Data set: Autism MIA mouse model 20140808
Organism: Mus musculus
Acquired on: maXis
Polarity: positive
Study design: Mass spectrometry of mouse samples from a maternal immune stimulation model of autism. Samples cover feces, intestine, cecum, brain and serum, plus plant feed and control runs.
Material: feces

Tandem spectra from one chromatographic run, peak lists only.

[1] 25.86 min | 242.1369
INTENSE [30-100%]: 111.0328 / 132.0648 / 154.0105 / 157.1005 / 162.9282 / 165.0748 / 169.0196 / 180.0727 / 204.1115 / 222.1014 / 223.1283 / 230.0418 / 232.1244 / 232.1638

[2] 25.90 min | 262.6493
INTENSE [30-100%]: 200.1108 / 206.1150 / 215.1186 / 223.1150 / 224.1249 / 233.1259 / 241.1237 / 242.1353 / 244.9421
MODERATE [5-30%]: 58.0252 / 118.0419 / 159.1210 / 205.1200 / 261.0959

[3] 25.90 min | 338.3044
INTENSE [30-100%]: 95.0529 / 128.0559 / 264.1379 / 265.3091 / 276.0816 / 283.2608 / 285.0507 / 294.9036 / 297.9368 / 302.1353 / 302.2597 / 315.1786 / 332.6519 / 338.3092

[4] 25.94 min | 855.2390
INTENSE [30-100%]: 855.2367
MODERATE [5-30%]: 155.0911 / 197.0578 / 271.1678 / 338.1948 / 343.0706 / 344.0650 / 365.2256 / 488.1493 / 563.2722 / 689.9006 / 733.7073 / 788.9864 / 852.2683

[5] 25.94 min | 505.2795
INTENSE [30-100%]: 143.0837 / 191.0280 / 201.1288 / 231.1868 / 265.2089 / 276.1545 / 319.0670 / 331.2031 / 430.1924 / 440.3145 / 467.2509 / 469.2849 / 498.0797 / 503.3071

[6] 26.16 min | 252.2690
INTENSE [30-100%]: 107.0895 / 163.0397 / 174.1452 / 190.0887 / 198.0829 / 216.9436 / 218.9448 / 224.1226 / 229.0325 / 230.9292 / 232.1167 / 234.9407 / 243.0996 / 252.2693

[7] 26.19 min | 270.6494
INTENSE [30-100%]: 128.0220 / 151.1002 / 164.1538 / 186.9003 / 205.1270 / 206.0507 / 223.1146 / 226.0273 / 232.9280 / 233.2619 / 249.1349 / 257.1491 / 262.1506 / 268.9159

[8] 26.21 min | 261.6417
INTENSE [30-100%]: 87.0332 / 121.0605 / 126.0522 / 145.1020 / 177.0974 / 179.0764 / 181.0937 / 189.0333 / 210.0539 / 241.9359 / 243.1157 / 252.1532 / 258.1868 / 259.1206

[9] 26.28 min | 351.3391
INTENSE [30-100%]: 203.0930 / 223.1281 / 237.1532 / 254.1194 / 270.1336 / 283.0630 / 304.1290 / 309.1255 / 330.3744 / 331.3075 / 332.1078 / 334.3052 / 339.1822 / 351.3404

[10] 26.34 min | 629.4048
INTENSE [30-100%]: 454.7256 / 467.3144 / 534.2772 / 555.5629 / 588.5894 / 629.4017
MODERATE [5-30%]: 110.1003 / 370.1663 / 376.1390 / 428.7164 / 475.1920 / 485.0735 / 515.6940 / 574.1775

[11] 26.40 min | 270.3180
INTENSE [30-100%]: 156.0656 / 158.1899 / 187.1071 / 248.1453 / 270.3173
MODERATE [5-30%]: 121.9428 / 136.9288 / 160.0880 / 165.9447 / 191.0553 / 221.9328 / 232.1187 / 241.9234 / 247.1471

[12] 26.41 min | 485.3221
INTENSE [30-100%]: 187.1412 / 213.1642 / 269.1510 / 275.1651 / 283.0856 / 293.1748 / 313.3809 / 386.8662 / 423.2462 / 423.3303 / 424.0525 / 462.1965 / 464.8751 / 469.3692

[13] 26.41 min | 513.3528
INTENSE [30-100%]: 222.0988 / 242.1678 / 323.3931 / 332.0609 / 341.7066 / 386.8114 / 480.2817 / 484.1810 / 490.1013 / 500.2426 / 510.3413 / 510.6631 / 511.3033 / 513.3509

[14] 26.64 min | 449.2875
INTENSE [30-100%]: 159.1203 / 169.9389 / 209.0532 / 259.1335 / 271.1921 / 275.0584 / 298.1394 / 336.3141 / 344.6574 / 355.2780 / 388.7930 / 402.8601 / 431.2835 / 447.2512

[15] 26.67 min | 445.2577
INTENSE [30-100%]: 173.1288 / 175.1439 / 310.1576 / 348.1690 / 443.2766 / 445.2552
MODERATE [5-30%]: 124.0730 / 136.9211 / 191.1376 / 222.1964 / 273.1716 / 279.1712 / 387.1162 / 442.2751

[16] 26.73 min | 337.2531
INTENSE [30-100%]: 155.0486 / 159.0555 / 180.0112 / 194.0127 / 200.1396 / 243.1493 / 248.1442 / 257.1432 / 261.0506 / 267.1709 / 300.0886 / 301.1021 / 325.6959 / 337.2482

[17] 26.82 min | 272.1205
INTENSE [30-100%]: 215.1183 / 224.1250 / 233.1280 / 242.1347
MODERATE [5-30%]: 158.0688 / 170.0797 / 175.0779 / 176.0923 / 177.0987 / 206.1154 / 234.1385 / 235.1239 / 251.1385 / 272.1230

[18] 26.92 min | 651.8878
INTENSE [30-100%]: 250.1773 / 273.2043 / 355.2582 / 373.2650 / 429.2587 / 431.2789 / 438.3128 / 443.7832 / 447.2538 / 451.3176 / 554.2509 / 555.2590 / 613.2176 / 650.2628

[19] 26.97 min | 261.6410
INTENSE [30-100%]: 224.1290 / 233.1334
MODERATE [5-30%]: 121.1009 / 146.0614 / 159.0805 / 170.0746 / 173.0868 / 190.1052 / 193.1163 / 206.1134 / 215.1192 / 230.1171 / 230.1413 / 254.1477

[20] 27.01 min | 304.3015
INTENSE [30-100%]: 304.2992
MODERATE [5-30%]: 91.0533 / 145.0610 / 171.9351 / 210.1064 / 212.2299 / 223.1150 / 249.1252 / 253.0048 / 272.1242 / 280.1398 / 284.2969 / 296.1577 / 299.1663

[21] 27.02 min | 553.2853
INTENSE [30-100%]: 145.0970 / 149.0953 / 217.1158 / 276.1803 / 395.2884 / 397.2795 / 419.2544 / 434.1515 / 447.2422 / 465.2554 / 504.5831 / 511.2917 / 513.3571 / 551.3206

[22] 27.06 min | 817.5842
INTENSE [30-100%]: 355.2597 / 373.2757 / 391.2856
MODERATE [5-30%]: 327.2772 / 339.2409 / 374.2738 / 403.7262 / 405.4741 / 406.3334 / 429.2664 / 533.7214 / 625.2617 / 801.5964 / 817.5775

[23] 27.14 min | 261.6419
INTENSE [30-100%]: 135.0407 / 160.1082 / 165.1669 / 172.0813 / 177.0862 / 197.1329 / 223.9130 / 224.1273 / 232.1246 / 241.1207 / 244.1055 / 244.9762 / 245.0882 / 250.1320

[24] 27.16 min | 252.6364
INTENSE [30-100%]: 155.0736 / 155.9911 / 171.0708 / 190.0616 / 212.1435 / 215.0378 / 216.9439 / 223.1133 / 224.9407 / 233.1277 / 241.1260 / 242.1306 / 250.1508 / 250.1760

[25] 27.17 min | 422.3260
INTENSE [30-100%]: 111.1042 / 187.1507 / 193.0475 / 229.1111 / 251.1929 / 268.2742 / 297.1375 / 328.0727 / 328.0995 / 369.2260 / 374.9217 / 388.2832 / 393.0465 / 422.3213

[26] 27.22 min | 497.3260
INTENSE [30-100%]: 145.0971 / 173.0451 / 199.1462 / 280.2500 / 372.2774 / 377.1001 / 385.2681 / 412.8708 / 451.2585 / 463.2375 / 477.2430 / 478.2898 / 483.3068 / 495.3022

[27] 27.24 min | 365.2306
INTENSE [30-100%]: 365.2303
MODERATE [5-30%]: 107.0897 / 166.1036 / 168.0647 / 171.0363 / 203.1527 / 247.1033 / 259.2485 / 277.1728 / 296.1101 / 302.0487 / 338.1249 / 363.2195 / 363.2594

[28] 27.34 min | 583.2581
INTENSE [30-100%]: 113.0639 / 159.1157 / 171.0004 / 226.1409 / 251.1146 / 284.0707 / 317.1299 / 343.8192 / 465.2403 / 485.3318 / 511.7414 / 548.7480 / 550.4471 / 583.2566

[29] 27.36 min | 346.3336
INTENSE [30-100%]: 184.1650 / 265.1600 / 267.0706 / 268.1407 / 292.2019 / 294.1255 / 301.0923 / 310.3124 / 311.6678 / 313.6776 / 323.2036 / 324.9935 / 325.1656 / 328.3217

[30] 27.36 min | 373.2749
INTENSE [30-100%]: 130.0799 / 138.0263 / 145.1091 / 176.1455 / 209.1077 / 221.0481 / 254.1947 / 255.2086 / 272.1245 / 313.1522 / 354.2021 / 354.9023 / 355.2700 / 371.6985

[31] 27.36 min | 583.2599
INTENSE [30-100%]: 583.2527
MODERATE [5-30%]: 248.1391 / 340.2893 / 343.1385 / 427.1989 / 435.8358 / 486.8669 / 493.7972 / 495.2109 / 534.5444 / 539.7657 / 548.2509 / 548.3506 / 548.7710

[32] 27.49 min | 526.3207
INTENSE [30-100%]: 135.0266 / 165.1563 / 202.1219 / 227.0865 / 234.1310 / 277.1920 / 324.6665 / 374.1627 / 431.2747 / 469.2198 / 473.5542 / 477.2157 / 491.1043 / 501.7234

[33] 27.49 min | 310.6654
INTENSE [30-100%]: 139.0042 / 176.1899 / 228.1250 / 230.1049 / 246.1129 / 248.2386 / 272.1185 / 281.1079 / 281.1261 / 284.0738 / 293.1570 / 293.2728 / 299.1934 / 308.2934

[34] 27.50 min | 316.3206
INTENSE [30-100%]: 182.1114 / 245.1574 / 252.1418 / 256.1478 / 266.1024 / 266.1381 / 274.1536 / 276.1403 / 286.1649 / 287.6862 / 290.1131 / 298.3045 / 313.6683 / 316.3189

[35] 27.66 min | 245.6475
INTENSE [30-100%]: 88.9111 / 117.0652 / 147.1208 / 160.0804 / 193.0861 / 214.1118 / 225.1106 / 225.1396 / 233.1345 / 234.1324 / 235.1273 / 236.1071 / 236.7614 / 244.1210

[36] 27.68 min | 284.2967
INTENSE [30-100%]: 116.9296 / 121.0965 / 154.8951 / 159.0680 / 170.0723 / 196.0398 / 225.1300 / 240.2589 / 245.1440 / 264.1188 / 264.1282 / 268.2673 / 281.1758 / 284.2947

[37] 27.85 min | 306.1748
INTENSE [30-100%]: 158.0616 / 204.0520 / 206.7993 / 238.1273 / 245.1317 / 251.1486 / 254.2114 / 255.2079 / 265.1262 / 267.1841 / 274.1519 / 285.1410 / 286.1122 / 304.2984

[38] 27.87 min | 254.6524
INTENSE [30-100%]: 139.0091 / 144.0451 / 149.1319 / 152.0820 / 154.0748 / 165.0328 / 171.0837 / 190.0999 / 207.1254 / 216.1501 / 228.9696 / 229.0629 / 241.0673 / 251.0919

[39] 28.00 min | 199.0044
INTENSE [30-100%]: 107.0014 / 135.9413 / 138.9525 / 138.9695 / 148.9774 / 148.9962 / 150.9759 / 155.0391 / 156.9683 / 174.9756 / 178.0775 / 178.9701 / 185.0865 / 194.1129

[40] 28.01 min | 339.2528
INTENSE [30-100%]: 339.2520
MODERATE [5-30%]: 119.0854 / 145.0159 / 165.0939 / 171.0892 / 190.1002 / 202.0180 / 209.1194 / 229.1415 / 242.1525 / 242.9174 / 280.1206 / 307.2046 / 321.2408

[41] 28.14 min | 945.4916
INTENSE [30-100%]: 471.3263 / 511.3243 / 945.4783
MODERATE [5-30%]: 229.8705 / 251.9217 / 364.1243 / 475.3533 / 479.2500 / 486.3365 / 495.3409 / 609.2371 / 686.3251 / 698.2063 / 778.3545

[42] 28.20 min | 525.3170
INTENSE [30-100%]: 199.1482 / 279.0995 / 289.1170 / 339.3070 / 341.2914 / 341.3156 / 346.6572 / 354.7150 / 474.1787 / 475.1361 / 504.7714 / 506.2914 / 522.3054 / 523.2921

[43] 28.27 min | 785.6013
INTENSE [30-100%]: 357.2776 / 358.2813 / 375.2867
MODERATE [5-30%]: 135.1152 / 171.0575 / 229.1921 / 339.2665 / 358.2769 / 359.2833 / 376.2965 / 393.2807 / 658.1450 / 711.8736 / 761.4367

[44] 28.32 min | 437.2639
INTENSE [30-100%]: 93.0704 / 155.0133 / 247.2408 / 281.2396 / 283.1268 / 317.1558 / 318.2183 / 330.8300 / 342.0963 / 357.2797 / 399.3514 / 418.7542 / 419.2361 / 437.2703

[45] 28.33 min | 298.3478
INTENSE [30-100%]: 298.3465
MODERATE [5-30%]: 149.0590 / 158.1906 / 186.2127 / 234.0919 / 247.1376 / 248.1483 / 251.1519 / 255.1662 / 266.1419 / 267.0087 / 274.1191 / 281.1362 / 285.1814

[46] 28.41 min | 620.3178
INTENSE [30-100%]: 201.1678 / 230.0402 / 288.9241 / 319.1039 / 431.2068 / 448.1463 / 471.1090 / 481.7248 / 502.2946 / 574.2707 / 618.1962 / 618.2933 / 618.3264 / 620.3162

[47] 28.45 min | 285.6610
INTENSE [30-100%]: 104.0700 / 135.1215 / 150.0633 / 161.9525 / 204.9960 / 239.7292 / 244.9355 / 252.9416 / 254.0941 / 255.1316 / 264.1214 / 265.1404 / 265.1630 / 274.1507

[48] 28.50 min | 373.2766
INTENSE [30-100%]: 135.1214 / 148.9254 / 151.0806 / 159.1200 / 197.1885 / 235.1851 / 280.0832 / 294.1352 / 315.2368 / 334.1253 / 353.1844 / 357.2790 / 361.1643 / 362.7398

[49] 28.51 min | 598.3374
INTENSE [30-100%]: 162.0550 / 205.1297 / 208.0601 / 367.9314 / 511.2685 / 529.3129 / 530.2946 / 547.2831 / 557.2827 / 558.2692 / 565.2983 / 575.2847 / 576.2865 / 577.2972

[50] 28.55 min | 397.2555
INTENSE [30-100%]: 201.0042 / 207.1367 / 240.1849 / 251.1768 / 255.0679 / 261.0506 / 273.1518 / 274.0102 / 290.0810 / 300.2953 / 317.1122 / 357.1190 / 360.0635 / 379.1993

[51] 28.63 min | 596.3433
INTENSE [30-100%]: 162.0525 / 177.0363 / 180.1048 / 262.1830 / 265.1049 / 274.0925 / 280.1436 / 286.0686 / 303.1709 / 437.2233 / 547.2848 / 553.3021 / 575.2919 / 578.7708

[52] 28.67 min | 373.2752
INTENSE [30-100%]: 157.1129 / 180.0833 / 268.2599 / 269.2664 / 355.2614 / 373.2715
MODERATE [5-30%]: 119.0875 / 150.0997 / 199.0862 / 261.1962 / 284.1176 / 292.7014 / 362.0963 / 371.1882

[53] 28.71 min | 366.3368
INTENSE [30-100%]: 192.1809 / 204.1059 / 229.1381 / 250.0249 / 252.1643 / 262.1313 / 272.1866 / 278.1368 / 292.3546 / 308.1669 / 321.8713 / 343.1082 / 364.3438 / 366.3398

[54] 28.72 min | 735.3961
INTENSE [30-100%]: 175.1465 / 191.1776 / 245.0247 / 343.2702 / 391.3431 / 410.3412 / 436.3336 / 437.3434 / 455.3517 / 469.3307 / 679.6772 / 716.1884 / 733.4111 / 735.3852

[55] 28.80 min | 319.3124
INTENSE [30-100%]: 135.1177 / 174.0748 / 188.0549 / 233.1711 / 249.1717 / 266.1453 / 270.1927 / 287.6943 / 294.1835 / 299.1909 / 306.1848 / 308.1690 / 308.2015 / 319.3105

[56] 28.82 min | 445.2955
INTENSE [30-100%]: 56.0149 / 106.0573 / 158.1018 / 173.1323 / 174.9950 / 175.0890 / 177.1657 / 191.1736 / 199.1427 / 303.1593 / 365.0392 / 403.6947 / 417.3316 / 445.2995

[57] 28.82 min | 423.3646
INTENSE [30-100%]: 123.0763 / 135.1448 / 173.1369 / 184.0707 / 191.1833 / 204.1829 / 229.0090 / 258.9319 / 285.2438 / 330.3640 / 357.1398 / 389.0872 / 421.1619 / 421.3750

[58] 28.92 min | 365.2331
INTENSE [30-100%]: 109.1072 / 147.1158 / 161.0326 / 180.1099 / 220.1498 / 259.1712 / 276.1107 / 279.1389 / 300.8950 / 304.1009 / 325.1505 / 328.1549 / 361.6573 / 363.3054

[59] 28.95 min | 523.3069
INTENSE [30-100%]: 129.0746 / 340.1308 / 341.2974 / 418.8184 / 437.2057 / 477.2085 / 481.3313 / 481.8026 / 482.2392 / 482.3250 / 483.3405 / 485.8176 / 517.3112 / 521.2373

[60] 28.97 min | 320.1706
INTENSE [30-100%]: 187.1506 / 189.1526 / 193.1083 / 206.0880 / 216.1765 / 240.1513 / 248.1546 / 253.1473 / 256.1413 / 280.1185 / 286.1829 / 298.1253 / 307.2441 / 308.1848

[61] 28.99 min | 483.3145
INTENSE [30-100%]: 144.0928 / 164.9880 / 173.0974 / 203.1809 / 233.1434 / 251.0320 / 268.8965 / 313.2790 / 353.2647 / 420.2568 / 465.2278 / 481.2855 / 481.3287 / 481.3587

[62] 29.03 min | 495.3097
INTENSE [30-100%]: 132.9279 / 145.0875 / 149.0959 / 156.1426 / 179.1774 / 217.1658 / 235.1519 / 277.1331 / 312.1957 / 316.1325 / 443.2142 / 474.7850 / 493.3244 / 495.3072

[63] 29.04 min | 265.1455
INTENSE [30-100%]: 111.0434 / 142.0428 / 154.9399 / 158.8702 / 205.1215 / 207.9820 / 214.1081 / 223.1320 / 228.1550 / 232.1169 / 240.1236 / 241.1243 / 242.1244 / 257.1589

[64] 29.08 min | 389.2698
INTENSE [30-100%]: 121.1075 / 174.0955 / 175.1045 / 193.1248 / 226.1350 / 243.1897 / 295.8841 / 345.6913 / 353.2513 / 355.2640 / 371.2488 / 372.2636 / 387.2979 / 389.2679

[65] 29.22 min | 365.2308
INTENSE [30-100%]: 168.0827 / 172.9458 / 181.0935 / 192.1589 / 248.2016 / 265.1372 / 289.1372 / 298.7299 / 324.0584 / 345.3255 / 350.1532 / 360.3734 / 363.1779 / 363.3324

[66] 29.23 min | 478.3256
INTENSE [30-100%]: 478.3237
MODERATE [5-30%]: 136.9283 / 276.0717 / 287.2067 / 288.6879 / 384.6754 / 395.2352 / 397.3119 / 423.3405 / 429.3265 / 434.2587 / 435.2176 / 449.2903 / 452.3132

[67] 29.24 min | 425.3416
INTENSE [30-100%]: 170.0322 / 187.1508 / 217.8639 / 271.0531 / 285.2484 / 290.9051 / 297.1342 / 357.2730 / 373.8562 / 386.2330 / 400.7436 / 403.8025 / 403.8345 / 423.2577

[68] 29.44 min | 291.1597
INTENSE [30-100%]: 151.1075 / 231.1287 / 236.1344 / 240.1372 / 245.1505 / 267.1839 / 282.1335
MODERATE [5-30%]: 142.0781 / 197.1103 / 222.1236 / 249.1466 / 250.0719 / 258.1288 / 272.1536

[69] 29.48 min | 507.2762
INTENSE [30-100%]: 265.1417
MODERATE [5-30%]: 238.9048 / 265.1901 / 266.1380 / 266.1427 / 266.1561 / 377.3098 / 411.2520 / 413.2608 / 421.1702 / 481.7159 / 482.2922 / 496.2475 / 499.2686

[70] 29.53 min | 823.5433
INTENSE [30-100%]: 431.2375 / 823.5396
MODERATE [5-30%]: 335.1471 / 355.0549 / 357.2697 / 358.2888 / 377.2962 / 413.2290 / 428.7587 / 429.2139 / 429.7867 / 431.2632 / 467.2620 / 805.5175

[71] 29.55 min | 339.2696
INTENSE [30-100%]: 165.0215 / 337.2313
MODERATE [5-30%]: 159.1161 / 171.1141 / 193.9989 / 257.1490 / 272.1537 / 273.1353 / 274.1497 / 277.1614 / 287.2971 / 296.1747 / 307.7076 / 328.2020

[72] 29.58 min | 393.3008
INTENSE [30-100%]: 133.1043 / 148.0023 / 161.1513 / 175.0738 / 207.1440 / 213.1727 / 282.1170 / 317.2185 / 323.3197 / 355.2054 / 355.2593 / 357.2823 / 373.2686 / 391.2734

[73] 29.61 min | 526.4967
INTENSE [30-100%]: 184.1704 / 185.1709 / 415.2817 / 526.4958
MODERATE [5-30%]: 144.8503 / 295.1490 / 306.1225 / 328.6956 / 383.4394 / 394.1585 / 427.5066 / 451.9086 / 486.3310 / 500.2553

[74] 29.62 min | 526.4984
INTENSE [30-100%]: 184.1682 / 341.3024 / 421.2763 / 526.4930
MODERATE [5-30%]: 296.1303 / 357.1042 / 382.1713 / 416.2836 / 419.1975 / 442.3686 / 445.7837 / 472.1497 / 496.2343 / 511.2874

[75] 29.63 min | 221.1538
INTENSE [30-100%]: 134.9413 / 175.0808 / 179.0815 / 189.0316 / 195.1278 / 202.1137 / 203.1383
MODERATE [5-30%]: 122.0569 / 133.1020 / 137.9584 / 138.9551 / 147.1039 / 155.9761 / 215.0260

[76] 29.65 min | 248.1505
INTENSE [30-100%]: 138.0542 / 143.0492 / 163.0246 / 188.1201 / 189.0868 / 197.0378 / 197.0797 / 203.1270 / 205.0871 / 206.0963 / 212.1441 / 225.1331 / 229.1541 / 239.1400

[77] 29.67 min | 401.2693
INTENSE [30-100%]: 270.2776 / 358.8873 / 401.2650
MODERATE [5-30%]: 168.0979 / 248.9725 / 311.1422 / 323.0530 / 357.2693 / 361.1208 / 381.6892 / 383.3537 / 394.1229 / 394.1524 / 395.7154

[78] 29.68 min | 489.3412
INTENSE [30-100%]: 161.0983 / 191.0488 / 192.0485 / 219.9936 / 302.1485 / 315.2523 / 352.8781 / 358.7027 / 392.1556 / 435.3266 / 453.3309 / 455.3135 / 467.7311 / 487.2582

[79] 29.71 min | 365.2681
INTENSE [30-100%]: 114.8767 / 123.1179 / 191.0879 / 226.9578 / 252.0756 / 290.0808 / 291.0129 / 307.1495 / 316.0648 / 326.6546 / 332.0820 / 345.2686 / 354.0966 / 362.2135

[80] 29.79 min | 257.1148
INTENSE [30-100%]: 144.0571 / 158.9366 / 163.0747 / 178.0640 / 218.1271 / 228.1400 / 230.1279 / 235.0899 / 236.1359 / 237.1135 / 245.0945 / 246.1509 / 249.1235 / 257.1175

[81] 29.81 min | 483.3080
INTENSE [30-100%]: 135.1216 / 174.1377 / 181.1230 / 252.9323 / 299.1790 / 309.1012 / 311.2710 / 371.1849 / 418.2458 / 426.8208 / 464.3150 / 467.3492 / 469.8026 / 481.3304

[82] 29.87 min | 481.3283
INTENSE [30-100%]: 135.1239 / 165.1132 / 365.2097 / 406.2792 / 419.2587 / 420.4933 / 421.2928 / 434.2677 / 437.2670 / 443.2851 / 464.2849 / 479.1602 / 479.4364 / 481.3302

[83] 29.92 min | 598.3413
INTENSE [30-100%]: 162.0558 / 208.0609 / 355.2571 / 511.3157 / 559.3136 / 595.3052
MODERATE [5-30%]: 209.0588 / 263.2461 / 347.1527 / 356.2682 / 362.7472 / 509.2656 / 530.3174 / 561.2383

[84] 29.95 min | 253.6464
INTENSE [30-100%]: 149.0543 / 160.1233 / 163.0630 / 179.0658 / 192.0461 / 216.9306 / 219.0895 / 221.1398 / 223.1254 / 227.1321 / 233.1368 / 234.9395 / 241.1138 / 245.1361

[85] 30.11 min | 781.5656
INTENSE [30-100%]: 309.2663 / 356.2672 / 391.2814 / 778.4098
MODERATE [5-30%]: 175.1442 / 309.6750 / 315.0588 / 355.2873 / 365.2139 / 373.2639 / 392.2887 / 604.5391 / 714.3283 / 774.7026

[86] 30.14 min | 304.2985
INTENSE [30-100%]: 168.0877 / 236.1376 / 238.0266 / 257.2276 / 263.1138 / 264.1343 / 269.2029 / 272.1348 / 273.1223 / 288.1519 / 290.1407 / 301.6698 / 304.2952 / 304.3018

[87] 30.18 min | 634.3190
INTENSE [30-100%]: 145.0578 / 195.1140 / 213.1844 / 218.0869 / 232.0853 / 234.9964 / 272.0752 / 275.2693 / 412.2398 / 433.2361 / 496.4650 / 614.3858 / 632.3810 / 634.3172

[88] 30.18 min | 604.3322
INTENSE [30-100%]: 142.9376 / 170.1410 / 181.1043 / 214.0410 / 259.1781 / 295.1391 / 304.6704 / 438.8171 / 452.3108 / 483.2800 / 528.8130 / 569.8550 / 572.3593 / 604.3307

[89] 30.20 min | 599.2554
INTENSE [30-100%]: 156.0482 / 162.0554 / 198.9713 / 208.0575 / 282.0871 / 354.2169 / 355.2845 / 419.7516 / 440.7811 / 464.1991 / 480.2161 / 551.0449 / 554.7245 / 578.3037

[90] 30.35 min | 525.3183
INTENSE [30-100%]: 129.0658 / 135.1123 / 186.1183 / 216.1354 / 239.1231 / 289.1336 / 341.3057 / 366.8683 / 394.9565 / 399.7525 / 449.2287 / 465.2877 / 499.1354 / 523.3002

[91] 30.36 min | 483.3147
INTENSE [30-100%]: 145.1048 / 161.1337 / 201.1586 / 281.2327 / 288.0527 / 313.2801 / 407.0610 / 408.0645 / 436.6992 / 446.1196 / 458.1141 / 462.7477 / 463.7278 / 481.2775
